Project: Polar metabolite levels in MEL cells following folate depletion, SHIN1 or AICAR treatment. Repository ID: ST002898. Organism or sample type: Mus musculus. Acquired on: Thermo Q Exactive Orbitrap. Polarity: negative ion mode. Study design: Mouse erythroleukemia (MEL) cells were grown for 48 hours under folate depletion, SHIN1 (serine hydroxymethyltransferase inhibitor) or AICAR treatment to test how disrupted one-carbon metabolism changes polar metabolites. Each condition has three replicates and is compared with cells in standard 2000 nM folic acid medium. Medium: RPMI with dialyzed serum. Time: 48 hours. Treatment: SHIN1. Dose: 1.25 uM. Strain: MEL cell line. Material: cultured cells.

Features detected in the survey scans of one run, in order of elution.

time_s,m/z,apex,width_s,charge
535,182.009,1.0e5,14,-
535,436.158,1.0e5,14,-
535,124.040,9.6e4,11,-
535,276.072,9.3e4,30,-
535,263.021,9.0e4,25,-
535,320.062,8.7e4,34,-
535,306.036,8.0e4,14,-
535,145.050,7.2e4,25,-
535,143.071,6.5e4,9,-
536,516.120,1.7e5,9,1
538,345.067,5.5e5,11,-
538,294.083,5.1e5,14,-
538,347.043,3.3e5,14,-
538,310.114,2.3e5,14,-
538,357.067,2.3e5,11,-
538,96.977,2.0e5,48,-
538,422.143,1.9e5,9,-
538,259.045,1.7e5,16,-
538,191.036,1.5e5,11,-
538,299.020,1.5e5,14,-
538,343.033,1.3e5,9,-
538,387.153,1.2e5,9,-
538,524.106,1.2e5,11,-
538,328.116,1.1e5,16,-
538,152.996,1.1e5,14,-
538,237.061,1.1e5,25,-
538,185.009,1.1e5,32,-
538,78.959,1.0e5,11,-
538,102.056,9.7e4,30,-
538,382.080,9.4e4,9,-
538,181.027,9.0e4,11,-
538,346.046,8.7e4,9,-
538,173.045,7.9e4,27,-
538,182.993,7.7e4,16,-
538,380.064,6.7e4,9,-
538,129.055,5.6e4,14,-
540,273.072,7.7e5,14,1
540,365.053,6.5e5,16,1
540,300.016,5.1e5,16,1
540,228.999,4.3e5,16,-
540,92.047,3.9e5,14,-
540,330.027,3.8e5,11,-
540,352.093,3.2e5,14,-
540,381.084,2.9e5,18,-
540,352.057,2.9e5,20,-
540,337.058,2.3e5,14,-
540,383.063,1.8e5,14,-
540,165.046,1.7e5,14,-
540,131.035,1.6e5,46,-
540,222.062,1.4e5,9,-
540,268.017,8.5e4,9,-
540,272.088,8.2e4,25,-
540,283.264,7.4e4,27,-
540,366.085,6.0e4,11,-
542,378.097,8.3e5,14,1
542,269.014,3.9e5,14,-
542,235.045,3.0e5,25,-
542,346.991,2.3e5,9,-
542,237.124,1.8e5,43,-
542,275.088,1.7e5,14,-
542,293.175,1.7e5,133,-
542,364.069,1.2e5,14,-
542,353.036,1.1e5,34,-
542,127.999,1.1e5,34,-
542,449.075,9.6e4,9,-
542,101.035,8.9e4,11,-
542,199.025,7.4e4,14,-
542,365.083,7.2e4,14,-
542,193.035,6.5e4,16,-
542,117.030,6.4e4,9,-
542,144.066,6.4e4,23,-
542,361.058,6.0e4,14,-
544,113.024,7.3e5,30,-
544,71.014,6.8e5,25,-
544,179.056,5.9e5,32,-
544,100.985,4.5e5,66,-
544,262.056,4.3e5,14,-
544,305.051,3.7e5,25,-
544,377.072,2.9e5,11,-
544,265.056,2.8e5,14,-
544,119.035,2.7e5,39,-
544,192.051,2.7e5,14,-
544,287.040,2.7e5,20,-
544,223.046,2.6e5,11,-
544,351.038,2.3e5,18,-
544,130.014,2.2e5,27,-
544,293.032,2.1e5,32,-
544,177.040,2.0e5,16,-
544,260.012,2.0e5,23,-
544,334.058,1.9e5,32,-
544,367.069,1.7e5,27,-
544,335.061,1.6e5,14,-
544,302.051,1.4e5,34,-
544,233.030,1.3e5,30,-
544,374.114,1.3e5,9,-
544,317.062,1.2e5,14,-
544,245.041,1.2e5,11,-
544,395.064,1.1e5,9,-
544,221.030,1.1e5,25,-
544,191.068,1.1e5,11,-
544,319.086,1.1e5,30,-
544,146.075,1.1e5,9,-
544,116.959,9.4e4,23,-
544,171.041,9.2e4,18,-
544,284.041,8.8e4,14,-
544,321.046,8.5e4,16,-
544,347.073,8.5e4,18,-
544,231.051,8.4e4,18,-
544,115.040,8.0e4,21,-
544,403.032,7.8e4,18,-
544,231.014,7.5e4,18,-
544,306.076,6.5e4,9,-
544,95.014,6.4e4,14,-
544,141.030,6.3e4,14,-
544,73.029,5.7e4,11,-
544,367.105,5.7e4,9,-
547,245.030,5.7e5,23,-
547,289.056,5.7e5,16,-
547,161.045,5.4e5,34,-
547,318.046,4.7e5,11,-
547,321.027,4.7e5,16,-
547,203.019,4.6e5,16,-
547,435.078,4.3e5,18,-
547,207.002,3.1e5,11,-
547,316.981,2.7e5,11,-
547,349.088,2.5e5,11,-
547,487.084,2.3e5,16,-
547,379.069,1.8e5,18,-
547,393.030,1.7e5,9,-
547,389.053,1.5e5,16,-
547,204.999,1.5e5,41,-
547,377.047,1.4e5,9,-
547,317.015,1.4e5,34,-
547,321.063,1.4e5,14,-
547,243.027,1.3e5,9,-
547,334.991,1.2e5,14,-
547,336.073,1.2e5,9,-
547,320.030,1.1e5,16,-
547,246.061,1.1e5,14,-
547,263.040,1.0e5,18,-
547,283.029,1.0e5,27,-
547,164.056,1.0e5,36,-
547,334.077,1.0e5,30,-
547,401.057,9.9e4,11,-
547,379.032,9.0e4,11,-
547,397.080,8.9e4,16,-
547,272.041,8.9e4,23,-
547,331.030,8.5e4,27,-
547,163.061,7.9e4,9,-
547,290.051,7.5e4,16,-
547,231.062,7.4e4,14,-
547,315.984,7.2e4,9,-
547,409.079,7.2e4,14,-
547,316.067,6.9e4,14,-
547,201.040,6.5e4,11,-
547,349.022,6.1e4,9,-
549,288.035,7.0e5,16,-
549,352.069,2.9e5,27,-
549,199.036,2.4e5,16,-
549,303.035,1.4e5,16,-
549,331.042,1.3e5,9,-
549,437.020,1.3e5,16,-
549,235.057,1.3e5,9,-
549,396.078,1.2e5,16,-
549,172.025,1.1e5,18,-
549,295.048,1.1e5,16,-
549,99.020,7.0e4,11,-
549,372.970,6.3e4,9,-
549,139.015,6.2e4,14,-
551,277.037,4.1e5,18,1
551,318.076,2.6e5,16,-
551,349.059,2.2e5,30,-
551,333.046,1.8e5,14,-
551,274.020,1.6e5,14,-
551,289.067,1.1e5,16,-
551,325.125,1.1e5,9,-
551,198.954,9.4e4,23,-
551,205.035,8.6e4,21,-
551,227.031,6.8e4,9,-
551,330.046,6.4e4,27,-
551,332.043,6.1e4,11,-
553,346.056,9.1e5,14,1
553,209.030,4.6e5,46,-
553,313.113,2.9e5,9,-
553,130.998,2.9e5,39,-
553,168.043,2.3e5,11,-
553,250.056,2.2e5,11,-
553,361.051,1.7e5,9,-
553,319.078,1.5e5,11,-
553,112.988,1.3e5,11,-
553,194.009,1.1e5,11,-
553,151.999,1.1e5,11,-
553,363.074,1.0e5,11,-
553,405.067,9.2e4,14,-
553,249.061,9.0e4,16,-
553,319.067,8.7e4,11,-
553,363.056,8.4e4,14,-
553,336.057,7.9e4,14,-
553,257.041,6.5e4,14,-
553,292.038,5.9e4,9,-
